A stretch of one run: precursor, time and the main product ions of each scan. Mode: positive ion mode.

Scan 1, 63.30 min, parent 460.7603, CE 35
[
• 442.4600(999)
• 241.0605(347)
• 443.3686(294)
• 366.3741(246)
• 414.2182(233)
• 419.3169(201)
• 397.3903(183)
• 418.0735(175)
• 452.0102(138)
• 431.9998(133)
]

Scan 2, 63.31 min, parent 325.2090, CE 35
[
• 269.2441(999)
• 268.1664(961)
• 307.2155(156)
• 212.0984(38)
• 247.3002(37)
• 213.0806(36)
]

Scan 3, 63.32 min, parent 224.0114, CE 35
[
• 182.8802(999)
• 207.1620(226)
• 208.1019(201)
• 151.9953(63)
• 152.9300(59)
• 200.8191(58)
• 205.0559(49)
• 165.1088(37)
• 195.1294(31)
]

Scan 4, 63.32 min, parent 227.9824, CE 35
[
• 186.9603(999)
• 210.0276(133)
• 167.1983(50)
• 208.7923(40)
• 182.0956(39)
]

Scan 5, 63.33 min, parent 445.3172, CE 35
[
• 227.0975(999)
• 167.0747(687)
• 427.4269(203)
• 219.2755(191)
• 399.3317(145)
• 239.1861(129)
• 426.4826(115)
• 385.3866(80)
• 371.6521(69)
• 430.8762(68)
]

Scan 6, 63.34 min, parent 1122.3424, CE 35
[
• 990.1864(999)
• 890.2355(335)
• 778.0560(180)
• 891.1406(155)
• 878.2654(146)
• 991.2646(133)
• 678.2098(87)
• 970.3130(72)
• 1105.9714(60)
• 1104.1747(47)
]

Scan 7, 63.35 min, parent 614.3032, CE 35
[
• 605.1755(999)
• 596.0855(816)
• 568.1619(804)
• 578.8461(585)
• 534.5627(545)
• 601.9025(488)
• 590.2879(386)
• 533.7617(371)
• 520.0362(357)
• 557.3828(350)
]

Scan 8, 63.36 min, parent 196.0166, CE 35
[
• 154.9274(999)
• 138.0521(942)
• 184.1464(127)
• 178.1346(120)
• 138.9944(114)
• 177.2310(87)
• 151.9911(64)
• 153.8262(58)
• 133.0689(51)
• 88.9839(42)
]

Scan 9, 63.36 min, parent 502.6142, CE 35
[
• 485.3156(999)
• 456.1476(793)
• 475.3070(580)
• 484.4173(509)
• 459.0490(341)
• 421.2420(339)
• 442.9906(291)
• 478.9335(283)
• 403.4929(235)
• 420.3412(215)
]

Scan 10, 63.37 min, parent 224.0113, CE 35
[
• 182.9838(999)
• 207.0418(259)
• 208.0443(224)
• 200.9056(86)
• 153.0987(60)
• 206.0334(44)
• 163.0429(34)
]

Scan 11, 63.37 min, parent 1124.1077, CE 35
[
• 1114.3804(999)
• 991.1376(350)
• 1075.9048(336)
• 768.1849(182)
• 615.4371(120)
• 414.1649(104)
• 990.2614(71)
• 1077.6548(70)
• 790.3388(64)
]

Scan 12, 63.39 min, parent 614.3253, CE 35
[
• 596.5442(999)
• 595.7686(917)
• 592.3333(461)
• 577.9062(289)
• 573.6724(228)
• 547.3354(186)
• 554.8016(183)
• 569.3657(182)
• 584.6212(169)
• 568.2277(130)
]

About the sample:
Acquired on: LTQ-FT (Thermo Fisher Scientific)
This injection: blank injection
Project: LC-MS analysis of parsley
